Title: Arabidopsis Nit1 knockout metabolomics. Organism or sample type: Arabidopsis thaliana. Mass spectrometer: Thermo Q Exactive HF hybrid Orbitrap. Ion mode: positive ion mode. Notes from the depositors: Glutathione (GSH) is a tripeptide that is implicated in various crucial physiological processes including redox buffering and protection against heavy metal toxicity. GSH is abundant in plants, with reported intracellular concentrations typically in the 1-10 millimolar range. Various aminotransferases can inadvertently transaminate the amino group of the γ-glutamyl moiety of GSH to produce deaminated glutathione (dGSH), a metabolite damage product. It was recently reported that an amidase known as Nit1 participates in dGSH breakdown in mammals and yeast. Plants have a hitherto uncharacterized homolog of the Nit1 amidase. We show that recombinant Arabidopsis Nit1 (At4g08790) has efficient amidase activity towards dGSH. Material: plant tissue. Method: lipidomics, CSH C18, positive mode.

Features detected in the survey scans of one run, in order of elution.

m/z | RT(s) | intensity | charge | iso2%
209.081 | 345 | 6.3e5 | - | -
796.585 | 345 | 5.2e5 | 1 | -
828.657 | 346 | 2.3e6 | 1 | 24
236.168 | 346 | 1.7e6 | 1 | -
850.639 | 346 | 1.5e6 | 1 | -
547.346 | 346 | 1.4e6 | 1 | 14
603.536 | 346 | 5.5e5 | 1 | -
758.571 | 346 | 1.9e6 | 1 | -
186.135 | 346 | 7.7e5 | - | -
955.634 | 346 | 6.6e5 | 1 | -
901.550 | 346 | 6.2e5 | 1 | -
508.582 | 346 | 6.1e5 | - | -
612.560 | 346 | 5.9e5 | - | -
186.141 | 346 | 5.0e5 | - | -
537.536 | 346 | 5.3e6 | 1 | 7
532.440 | 346 | 4.1e6 | 1 | 5
515.414 | 346 | 1.2e6 | 1 | -
760.585 | 346 | 1.0e6 | 1 | 16
919.559 | 346 | 7.5e5 | 1 | -
624.641 | 346 | 5.5e5 | 1 | -
560.472 | 346 | 5.5e5 | 1 | -
896.674 | 346 | 5.4e5 | 1 | -
791.566 | 347 | 1.5e6 | 1 | 25
800.618 | 347 | 2.4e6 | 1 | -
540.536 | 347 | 1.9e6 | 1 | 9
834.600 | 347 | 6.7e5 | 1 | -
770.571 | 348 | 4.1e6 | 1 | -
868.608 | 348 | 1.5e6 | 1 | 20
842.592 | 348 | 4.0e6 | 1 | 14
993.650 | 348 | 3.1e6 | 1 | 18
436.343 | 348 | 1.0e6 | - | -
988.695 | 348 | 9.7e5 | 1 | 27
478.390 | 348 | 8.0e5 | - | -
281.165 | 348 | 7.2e5 | - | -
747.609 | 348 | 5.8e5 | 1 | -
366.264 | 349 | 1.4e6 | 1 | -
551.426 | 349 | 1.4e6 | 1 | 15
913.535 | 349 | 5.4e5 | 1 | -
864.574 | 349 | 8.5e5 | 1 | 19
451.358 | 349 | 2.2e6 | 1 | 11
131.163 | 349 | 1.5e6 | - | -
784.662 | 351 | 5.1e6 | 1 | 16
662.574 | 351 | 3.8e6 | 1 | 11
749.625 | 351 | 3.8e6 | 1 | -
508.582 | 351 | 3.5e6 | 1 | 10
789.618 | 351 | 2.3e6 | 1 | 18
629.455 | 351 | 2.1e6 | 1 | 14
617.515 | 351 | 2.0e6 | 1 | -
573.489 | 351 | 2.0e6 | 1 | 8
313.274 | 351 | 1.9e6 | 1 | -
335.258 | 351 | 1.7e6 | 1 | -
152.129 | 351 | 1.2e6 | - | -
599.504 | 351 | 9.3e5 | 1 | -
337.274 | 351 | 8.8e5 | 1 | -
152.133 | 351 | 7.6e5 | - | -
350.255 | 351 | 7.5e5 | - | -
937.606 | 351 | 6.7e5 | 1 | -
158.632 | 351 | 5.3e5 | - | -
671.440 | 351 | 5.2e5 | - | -
655.471 | 352 | 8.1e5 | 1 | -
1165.009 | 353 | 8.4e5 | 1 | 39
131.163 | 353 | 1.5e6 | - | -
753.548 | 353 | 8.1e5 | 1 | -
228.105 | 353 | 5.7e5 | - | -
766.582 | 353 | 2.7e6 | - | -
779.595 | 353 | 2.2e6 | 1 | -
165.861 | 353 | 1.7e6 | - | -
165.865 | 353 | 1.1e6 | - | -
687.444 | 353 | 9.9e5 | - | -
748.594 | 353 | 8.8e5 | - | -
166.111 | 353 | 7.8e5 | - | -
170.117 | 353 | 7.7e5 | - | -
607.391 | 353 | 7.1e5 | 1 | -
473.400 | 353 | 5.5e5 | - | -
170.122 | 353 | 5.1e5 | - | -
166.116 | 353 | 4.9e5 | - | -
406.794 | 354 | 7.5e5 | - | -
731.492 | 354 | 5.0e5 | 1 | -
187.636 | 354 | 4.9e5 | - | -
722.531 | 354 | 6.5e5 | - | -
778.591 | 355 | 4.1e6 | - | -
707.492 | 355 | 3.7e6 | - | -
574.518 | 355 | 3.2e6 | 1 | 7
736.544 | 355 | 1.8e6 | 1 | 19
856.608 | 355 | 1.1e6 | 1 | 31
800.617 | 355 | 9.9e5 | - | -
848.506 | 355 | 7.3e5 | 1 | 30
792.606 | 355 | 6.7e5 | - | -
812.581 | 355 | 5.2e5 | 1 | -
701.411 | 355 | 4.9e5 | 1 | -
887.567 | 355 | 1.3e6 | 1 | 17
800.657 | 355 | 5.1e5 | - | -
407.296 | 355 | 4.9e5 | - | -
214.099 | 356 | 1.1e6 | - | -
802.642 | 357 | 4.7e6 | 1 | 16
595.530 | 357 | 2.7e6 | 1 | -
795.540 | 357 | 1.2e6 | 1 | 23
801.621 | 357 | 1.1e6 | - | -
300.145 | 357 | 1.0e6 | - | -
193.649 | 357 | 8.1e5 | - | -
612.559 | 357 | 7.9e5 | 1 | -
629.567 | 357 | 6.0e5 | 1 | -
193.655 | 357 | 5.0e5 | - | -
194.888 | 357 | 5.0e5 | - | -
770.571 | 358 | 4.1e6 | 1 | 10
420.810 | 358 | 6.0e5 | 2 | -
757.584 | 358 | 5.4e5 | - | -
865.528 | 358 | 1.3e6 | 1 | 20
909.539 | 358 | 3.7e6 | 1 | 37
131.163 | 358 | 1.7e6 | - | -
891.528 | 358 | 1.6e6 | 1 | 46
931.521 | 358 | 5.5e5 | 1 | -
325.221 | 359 | 7.3e5 | - | -
762.602 | 360 | 2.3e6 | 1 | 16
749.624 | 361 | 5.2e6 | 1 | 19
812.694 | 361 | 1.1e6 | 1 | 19
660.558 | 361 | 7.2e5 | 1 | -
946.643 | 361 | 6.8e5 | - | -
341.306 | 361 | 6.6e5 | 1 | -
579.536 | 361 | 6.4e5 | 1 | -
766.653 | 361 | 5.0e5 | 1 | -
324.217 | 361 | 3.5e6 | - | -
925.534 | 361 | 2.1e6 | 1 | 37
206.090 | 361 | 9.3e5 | - | -
214.106 | 361 | 4.9e5 | - | -
1022.602 | 361 | 4.9e5 | 1 | 49
768.579 | 362 | 3.4e6 | 1 | 21
301.141 | 362 | 3.1e6 | 1 | -
131.163 | 362 | 1.6e6 | - | -
413.267 | 362 | 6.9e5 | - | -
188.055 | 362 | 5.4e5 | - | -
903.565 | 362 | 2.2e6 | 1 | 21
428.389 | 363 | 5.4e5 | 1 | -
782.646 | 363 | 1.2e6 | 1 | -
436.343 | 363 | 9.7e5 | - | -
812.579 | 363 | 6.2e5 | 1 | 19
156.113 | 364 | 9.3e5 | - | -
187.062 | 364 | 8.4e5 | - | -
187.058 | 365 | 5.6e5 | - | -
654.604 | 365 | 4.0e6 | 1 | 8
810.600 | 365 | 2.7e6 | 1 | 9
969.650 | 365 | 1.7e6 | 1 | 19
767.634 | 365 | 1.4e6 | 1 | 16
131.163 | 365 | 1.2e6 | - | -
197.151 | 365 | 1.0e6 | - | -
964.696 | 365 | 8.5e5 | 1 | -
996.717 | 365 | 8.4e5 | 1 | 72
887.730 | 365 | 6.2e5 | 1 | -
197.157 | 365 | 6.1e5 | - | -
758.570 | 365 | 5.5e5 | 1 | -
197.402 | 365 | 5.4e5 | - | -
908.238 | 365 | 5.0e5 | 1 | 53
800.626 | 367 | 5.5e6 | 1 | 16
814.633 | 367 | 2.6e6 | 1 | -
236.168 | 367 | 1.6e6 | - | -
366.264 | 367 | 1.4e6 | 1 | -
478.390 | 367 | 7.9e5 | 1 | -
209.081 | 367 | 6.4e5 | - | -
852.649 | 367 | 6.4e5 | 1 | -
337.274 | 367 | 5.0e5 | - | -
907.533 | 367 | 2.6e6 | 1 | 23
891.529 | 367 | 9.9e5 | - | -
200.074 | 367 | 7.0e5 | - | -
856.608 | 367 | 5.4e5 | 1 | -
919.598 | 367 | 5.2e5 | 1 | -
536.577 | 368 | 5.7e5 | - | -
214.102 | 368 | 1.1e6 | - | -
160.023 | 368 | 5.5e5 | - | -
983.652 | 369 | 5.6e5 | - | -
861.773 | 370 | 5.6e5 | - | -
223.632 | 370 | 5.5e6 | 2 | -
223.389 | 370 | 4.7e6 | 2 | -
980.648 | 370 | 3.6e6 | 1 | -
223.639 | 370 | 3.2e6 | 2 | -
994.666 | 370 | 2.4e6 | 1 | 38
1008.682 | 370 | 1.1e6 | 1 | 38
834.532 | 370 | 7.6e5 | 1 | -
223.130 | 370 | 7.1e5 | - | -
953.602 | 370 | 6.6e5 | - | -
214.102 | 371 | 9.9e5 | - | -
895.034 | 371 | 5.3e5 | - | -
899.555 | 372 | 7.6e5 | - | -
894.058 | 372 | 7.1e5 | 1 | -
615.247 | 372 | 6.9e5 | - | -
1090.717 | 372 | 5.1e5 | - | -
878.521 | 372 | 5.4e5 | 1 | -
684.204 | 372 | 6.9e5 | 1 | -
982.652 | 373 | 1.7e6 | - | -
720.554 | 374 | 2.2e6 | 1 | -
552.433 | 374 | 2.1e6 | 1 | -
838.659 | 374 | 1.9e6 | 1 | -
568.428 | 374 | 1.7e6 | 1 | -
751.553 | 374 | 7.6e5 | 1 | -
937.531 | 374 | 4.9e5 | - | -
748.661 | 374 | 3.1e6 | 1 | 19
567.421 | 374 | 5.1e5 | - | -
915.526 | 375 | 3.5e6 | 1 | 38
870.622 | 375 | 2.1e6 | 1 | 16
666.640 | 375 | 1.6e6 | 1 | -
938.541 | 375 | 7.9e5 | - | -
